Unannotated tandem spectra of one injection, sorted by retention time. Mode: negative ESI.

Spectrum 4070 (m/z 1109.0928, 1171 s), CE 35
932.901 (13) | 934.964 (25) | 972.786 (42) | 1048.747 (100)

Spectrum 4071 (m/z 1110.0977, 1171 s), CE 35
933.020 (5) | 933.909 (13) | 934.989 (9) | 936.043 (29) | 973.076 (16) | 973.900 (39) | 1049.039 (28) | 1049.818 (100)

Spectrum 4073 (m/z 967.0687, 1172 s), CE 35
904.845 (13) | 930.739 (4) | 948.744 (100)

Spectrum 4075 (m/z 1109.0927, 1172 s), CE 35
671.095 (4) | 932.898 (13) | 934.950 (27) | 972.841 (43) | 1048.763 (100)

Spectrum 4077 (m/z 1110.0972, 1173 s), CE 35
933.156 (6) | 933.972 (13) | 935.127 (9) | 936.079 (27) | 973.060 (18) | 973.898 (41) | 1048.469 (6) | 1049.069 (25)
1049.785 (100)

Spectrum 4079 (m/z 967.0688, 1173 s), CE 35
904.950 (10) | 930.793 (3) | 948.725 (100)

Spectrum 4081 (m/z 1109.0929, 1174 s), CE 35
671.019 (3) | 932.910 (13) | 934.865 (30) | 972.783 (45) | 1048.744 (100)

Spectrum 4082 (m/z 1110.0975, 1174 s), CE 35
933.044 (3) | 933.963 (12) | 935.119 (7) | 935.913 (25) | 973.026 (10) | 973.841 (41) | 991.852 (4) | 1049.042 (14)
1049.764 (100)

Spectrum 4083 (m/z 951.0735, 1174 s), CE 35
301.064 (3) | 932.775 (100)

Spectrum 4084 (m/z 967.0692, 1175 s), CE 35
904.822 (13) | 930.876 (4) | 948.726 (100)

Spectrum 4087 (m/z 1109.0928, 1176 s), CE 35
670.949 (4) | 932.878 (14) | 934.884 (28) | 972.807 (45) | 990.810 (4) | 1048.744 (100)

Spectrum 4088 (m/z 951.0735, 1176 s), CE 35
301.166 (3) | 932.791 (100)

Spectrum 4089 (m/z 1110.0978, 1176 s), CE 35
932.913 (5) | 933.925 (14) | 935.037 (11) | 935.927 (25) | 972.928 (15) | 973.859 (45) | 1048.959 (33) | 1049.822 (100)

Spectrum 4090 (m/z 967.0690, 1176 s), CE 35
904.810 (14) | 930.902 (4) | 948.635 (100)

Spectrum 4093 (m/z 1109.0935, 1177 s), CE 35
670.989 (4) | 932.837 (14) | 934.912 (29) | 944.825 (3) | 972.840 (54) | 990.950 (3) | 1048.762 (100)

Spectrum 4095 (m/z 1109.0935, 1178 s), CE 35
933.080 (6) | 933.965 (12) | 934.995 (9) | 936.039 (27) | 972.885 (15) | 973.883 (48) | 992.038 (4) | 1048.965 (37)
1049.839 (100)

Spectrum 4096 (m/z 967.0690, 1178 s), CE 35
905.052 (11) | 930.812 (5) | 948.681 (100)

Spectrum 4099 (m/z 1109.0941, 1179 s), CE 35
670.974 (3) | 932.990 (11) | 934.891 (29) | 972.786 (54) | 990.851 (6) | 1048.730 (100)

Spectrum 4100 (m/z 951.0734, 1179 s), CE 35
301.038 (3) | 932.827 (100)

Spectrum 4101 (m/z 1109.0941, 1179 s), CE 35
933.031 (6) | 933.925 (14) | 935.119 (10) | 936.060 (29) | 972.935 (12) | 973.830 (50) | 991.898 (5) | 1049.099 (27)
1049.808 (100)

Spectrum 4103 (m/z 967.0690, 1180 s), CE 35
904.971 (11) | 930.784 (5) | 948.741 (100)

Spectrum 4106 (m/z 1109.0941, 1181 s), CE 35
670.923 (5) | 932.903 (16) | 934.830 (32) | 944.859 (3) | 972.766 (62) | 990.938 (7) | 1048.719 (100)

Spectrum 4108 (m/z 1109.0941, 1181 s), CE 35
933.306 (5) | 934.016 (13) | 935.091 (5) | 935.883 (29) | 973.160 (13) | 973.864 (52) | 991.909 (8) | 1049.142 (16)
1049.834 (100)

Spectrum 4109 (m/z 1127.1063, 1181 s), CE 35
393.208 (12) | 604.209 (23) | 687.307 (32) | 739.013 (14) | 780.377 (10) | 794.954 (20) | 798.748 (32) | 809.989 (24)
827.997 (20) | 890.786 (64) | 907.335 (15) | 908.812 (21) | 912.599 (20) | 934.990 (8) | 943.844 (12) | 946.971 (52)
950.417 (11) | 951.072 (41) | 952.832 (20) | 966.809 (13) | 972.484 (46) | 991.071 (26) | 999.446 (23) | 1008.934 (29)
1018.805 (14) | 1027.010 (19) | 1048.365 (16) | 1049.253 (33) | 1065.038 (64) | 1066.079 (22) | 1066.984 (71) | 1080.549 (13)
1082.759 (14) | 1098.674 (26) | 1108.042 (42) | 1108.950 (100)

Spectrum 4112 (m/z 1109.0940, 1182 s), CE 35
671.026 (6) | 932.852 (17) | 934.897 (37) | 944.901 (4) | 946.883 (4) | 972.813 (77) | 990.955 (11) | 1048.196 (10)
1048.801 (100)

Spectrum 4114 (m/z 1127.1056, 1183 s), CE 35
673.547 (23) | 743.158 (19) | 784.264 (16) | 798.705 (43) | 820.970 (12) | 843.197 (12) | 882.775 (10) | 906.756 (20)
908.185 (10) | 909.383 (10) | 915.257 (11) | 917.089 (13) | 919.042 (13) | 946.433 (14) | 947.065 (10) | 948.788 (23)
950.754 (13) | 952.936 (48) | 954.656 (18) | 960.169 (59) | 964.886 (35) | 972.457 (66) | 977.825 (19) | 987.543 (11)
990.847 (93) | 992.231 (18) | 1009.213 (20) | 1028.892 (12) | 1047.059 (15) | 1065.140 (15) | 1066.822 (100) | 1077.085 (9)
1090.913 (48) | 1094.958 (26) | 1097.376 (12) | 1108.901 (62)

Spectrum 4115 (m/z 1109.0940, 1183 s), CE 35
672.011 (3) | 933.029 (3) | 933.871 (14) | 935.045 (7) | 935.984 (33) | 945.935 (3) | 947.955 (4) | 973.070 (13)
973.853 (61) | 991.959 (10) | 1049.181 (20) | 1049.808 (100)

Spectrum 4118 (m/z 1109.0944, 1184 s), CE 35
671.056 (5) | 932.936 (15) | 934.876 (35) | 944.828 (3) | 946.947 (3) | 972.808 (79) | 990.853 (12) | 1048.691 (100)

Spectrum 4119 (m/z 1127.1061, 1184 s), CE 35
532.860 (7) | 659.270 (7) | 701.353 (19) | 762.878 (11) | 795.107 (7) | 807.164 (19) | 810.335 (23) | 813.342 (13)
820.899 (7) | 842.931 (10) | 848.876 (7) | 908.852 (9) | 914.883 (13) | 916.857 (15) | 918.725 (11) | 932.703 (29)
946.800 (42) | 951.106 (43) | 953.152 (15) | 972.996 (39) | 974.753 (11) | 981.198 (16) | 991.048 (76) | 1004.829 (15)
1008.939 (42) | 1022.969 (29) | 1046.651 (9) | 1064.815 (26) | 1066.293 (52) | 1067.019 (25) | 1082.515 (15) | 1090.909 (20)
1102.262 (30) | 1108.880 (100)

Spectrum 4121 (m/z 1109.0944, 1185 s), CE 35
672.079 (3) | 932.892 (5) | 933.949 (16) | 935.151 (14) | 935.964 (29) | 945.947 (3) | 948.048 (3) | 973.003 (22)
973.853 (65) | 991.912 (12) | 1048.979 (39) | 1049.807 (100)

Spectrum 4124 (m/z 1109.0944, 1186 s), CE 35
670.992 (5) | 932.817 (18) | 934.900 (37) | 944.881 (5) | 972.779 (82) | 990.873 (15) | 1048.755 (100)

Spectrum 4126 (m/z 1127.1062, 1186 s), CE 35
433.042 (15) | 598.354 (17) | 654.701 (16) | 716.683 (13) | 783.268 (7) | 798.354 (31) | 799.011 (11) | 814.762 (10)
822.563 (14) | 836.572 (12) | 838.852 (19) | 903.241 (17) | 906.662 (9) | 908.985 (36) | 919.841 (16) | 946.712 (45)
947.364 (10) | 950.843 (10) | 952.744 (46) | 956.502 (12) | 965.026 (30) | 976.996 (19) | 990.687 (74) | 1006.950 (15)
1009.088 (11) | 1020.643 (10) | 1023.120 (18) | 1046.717 (14) | 1066.738 (75) | 1082.929 (42) | 1091.223 (14) | 1101.911 (24)
1104.986 (10) | 1108.927 (100)

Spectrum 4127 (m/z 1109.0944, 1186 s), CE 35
933.016 (3) | 933.865 (12) | 935.372 (12) | 936.031 (20) | 945.988 (3) | 973.003 (10) | 973.849 (60) | 991.988 (10)
1049.755 (100)

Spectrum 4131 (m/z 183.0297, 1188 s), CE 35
124.010 (88) | 167.957 (100)

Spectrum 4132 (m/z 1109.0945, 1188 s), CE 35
670.925 (5) | 932.848 (16) | 934.938 (35) | 945.005 (5) | 946.912 (4) | 972.865 (82) | 991.026 (12) | 1048.760 (100)

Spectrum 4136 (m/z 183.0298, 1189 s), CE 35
123.982 (82) | 168.058 (100)

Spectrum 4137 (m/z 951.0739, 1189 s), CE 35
932.867 (100)

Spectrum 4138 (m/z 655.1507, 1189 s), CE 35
331.066 (9) | 493.013 (100)

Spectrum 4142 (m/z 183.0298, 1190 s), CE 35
123.981 (90) | 168.023 (100)

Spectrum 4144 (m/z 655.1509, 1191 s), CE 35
331.064 (9) | 493.006 (100)

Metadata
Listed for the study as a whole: Jatropha curcas, blank sample
Instrument: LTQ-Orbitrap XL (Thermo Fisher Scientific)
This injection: dev stage: stage 1 (female flower-buds); organism: Jatropha curcas; tissue: fruit
Dataset: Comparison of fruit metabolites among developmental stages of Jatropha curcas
